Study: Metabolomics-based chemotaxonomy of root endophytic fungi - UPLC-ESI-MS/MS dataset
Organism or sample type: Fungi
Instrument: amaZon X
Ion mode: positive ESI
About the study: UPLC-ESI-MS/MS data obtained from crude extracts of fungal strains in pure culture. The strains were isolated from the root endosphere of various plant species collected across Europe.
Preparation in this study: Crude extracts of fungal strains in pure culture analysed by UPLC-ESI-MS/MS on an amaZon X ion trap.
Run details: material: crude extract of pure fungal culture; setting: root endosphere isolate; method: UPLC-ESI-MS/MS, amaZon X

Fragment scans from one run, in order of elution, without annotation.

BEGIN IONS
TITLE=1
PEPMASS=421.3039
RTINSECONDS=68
207.096 137
225.114 134
239.075 114
265.195 160
269.256 139
274.829 156
277.136 281
278.128 116
281.218 138
293.197 215
294.165 120
295.180 440
297.160 274
305.270 120
307.265 333
308.170 221
309.182 165
311.143 120
322.197 146
323.172 121
325.261 120
333.244 175
335.227 151
337.196 116
350.201 120
365.240 183
376.257 119
377.227 129
380.115 121
387.268 478
388.260 216
401.330 219
402.246 189
403.317 999
404.330 449
405.216 222
END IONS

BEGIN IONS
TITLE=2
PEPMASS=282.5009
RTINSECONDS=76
109.142 87
111.102 41
121.119 109
122.867 36
125.147 83
133.139 34
134.150 49
135.167 195
139.104 127
142.169 50
149.074 150
151.152 75
153.060 45
157.117 58
165.134 49
173.053 38
177.114 135
191.145 102
192.164 36
212.164 58
221.164 39
225.262 60
226.021 351
237.037 155
239.141 48
240.220 53
245.184 70
246.205 41
247.211 999
254.896 36
263.151 174
263.878 81
264.043 72
264.259 36
265.199 834
266.290 173
END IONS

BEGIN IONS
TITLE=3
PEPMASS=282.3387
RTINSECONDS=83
107.117 35
109.129 134
112.147 38
121.126 39
125.071 48
134.167 54
136.144 34
137.114 41
138.126 60
142.124 36
148.025 34
149.138 105
152.013 70
155.007 58
156.124 43
161.156 34
163.097 159
165.174 55
167.072 79
177.100 81
179.066 64
181.121 47
183.103 38
184.201 32
191.228 87
196.157 33
226.038 134
237.056 215
241.026 56
245.120 162
247.212 793
248.210 40
263.080 265
264.153 86
265.263 999
266.202 135
END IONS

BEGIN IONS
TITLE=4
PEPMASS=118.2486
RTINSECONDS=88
104.893 999
END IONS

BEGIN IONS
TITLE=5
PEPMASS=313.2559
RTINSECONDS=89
109.128 542
125.169 981
131.073 870
135.094 431
139.023 328
149.068 363
150.022 745
151.080 442
161.209 540
185.105 396
190.997 453
197.022 383
199.107 656
212.147 351
215.108 557
221.265 472
234.210 391
237.171 903
239.238 571
240.188 500
240.929 648
251.084 810
253.085 473
253.879 410
257.160 691
258.084 336
267.164 621
267.870 389
272.336 344
293.011 696
294.149 669
295.007 999
296.087 536
297.107 776
298.959 342
300.801 412
END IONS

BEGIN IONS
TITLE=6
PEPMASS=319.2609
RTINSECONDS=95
138.116 34
175.085 108
181.050 33
185.022 41
187.104 46
187.965 34
189.013 63
201.107 36
203.103 70
205.046 32
210.978 48
215.067 30
217.081 317
231.019 332
231.999 70
241.141 47
247.152 33
249.036 99
256.085 32
257.208 104
258.273 43
265.043 155
266.995 208
267.845 36
270.147 32
273.154 81
274.002 42
282.196 42
283.103 911
284.124 196
290.897 29
291.859 44
299.258 180
300.127 198
301.081 999
302.043 251
END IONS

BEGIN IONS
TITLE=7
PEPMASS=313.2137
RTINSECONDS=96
123.148 448
127.990 167
135.072 190
137.183 135
149.075 290
165.025 279
167.084 155
172.171 177
181.209 151
185.955 192
203.094 237
209.076 129
219.118 342
221.067 182
225.865 171
228.084 233
229.050 136
232.181 171
237.127 245
239.099 396
240.112 163
251.116 272
252.772 130
253.906 233
257.240 999
269.022 158
269.778 253
275.933 139
281.069 164
285.961 152
289.709 268
293.178 318
295.088 376
295.270 191
297.192 303
301.866 216
END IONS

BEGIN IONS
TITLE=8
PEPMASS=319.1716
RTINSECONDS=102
107.106 59
137.144 29
151.083 68
164.991 33
187.101 87
203.010 53
211.088 43
215.119 24
217.033 81
231.063 298
232.043 59
233.148 22
234.840 21
241.030 31
249.015 150
255.131 56
257.207 77
258.225 23
259.199 45
265.142 91
267.041 235
268.089 45
271.182 34
273.141 43
275.150 42
281.053 22
283.077 999
284.055 147
289.092 31
295.798 51
299.067 244
299.313 36
299.744 37
300.141 135
301.084 972
302.108 201
END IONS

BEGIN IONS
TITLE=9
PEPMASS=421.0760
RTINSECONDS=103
195.058 120
237.094 130
239.138 125
241.186 139
251.167 117
269.059 153
274.860 298
277.156 234
279.168 120
281.162 180
293.108 337
295.223 519
296.178 223
307.227 389
308.190 390
321.236 164
322.209 246
334.227 125
335.246 305
348.394 207
349.246 147
350.143 122
360.269 130
361.207 154
363.167 141
365.238 262
376.305 136
377.239 194
387.245 368
388.281 196
401.264 485
402.228 275
403.322 999
403.843 155
405.318 407
406.271 175
END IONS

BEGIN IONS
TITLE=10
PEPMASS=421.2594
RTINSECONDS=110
195.108 178
221.018 110
225.130 138
239.221 236
243.208 148
249.098 113
265.181 161
273.211 169
277.056 133
293.171 334
294.197 144
295.135 518
307.175 238
308.217 277
309.119 405
313.158 137
323.193 392
324.161 156
333.216 291
334.229 149
335.192 315
348.046 109
351.304 129
363.158 241
365.202 120
365.801 113
377.073 146
377.273 166
387.300 489
388.282 307
401.939 123
402.236 118
403.337 999
404.274 234
405.289 559
407.309 110
END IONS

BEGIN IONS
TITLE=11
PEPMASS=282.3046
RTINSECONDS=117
107.138 95
111.110 103
121.154 144
125.149 70
128.117 46
133.115 146
135.119 118
137.096 157
139.112 47
149.079 185
156.104 44
163.113 173
165.059 119
169.040 58
177.105 149
179.115 38
191.141 53
195.118 82
196.147 65
198.217 49
209.127 71
223.242 41
226.094 253
226.896 62
237.002 50
245.221 80
246.816 58
247.183 999
248.267 149
252.180 89
253.116 43
257.907 51
263.193 527
264.132 84
265.218 953
266.257 127
END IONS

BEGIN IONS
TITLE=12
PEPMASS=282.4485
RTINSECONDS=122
109.133 68
111.141 99
121.100 60
123.043 102
125.105 185
133.102 177
134.105 57
136.156 65
137.094 78
149.128 298
151.033 62
153.116 62
163.119 191
165.107 62
177.123 259
181.111 53
184.123 76
191.153 91
195.115 46
212.174 87
219.122 89
225.167 58
226.107 292
237.027 206
239.099 84
245.174 186
246.305 57
247.278 999
248.156 116
253.038 70
262.994 126
263.230 153
264.180 96
264.769 52
265.245 958
266.266 58
END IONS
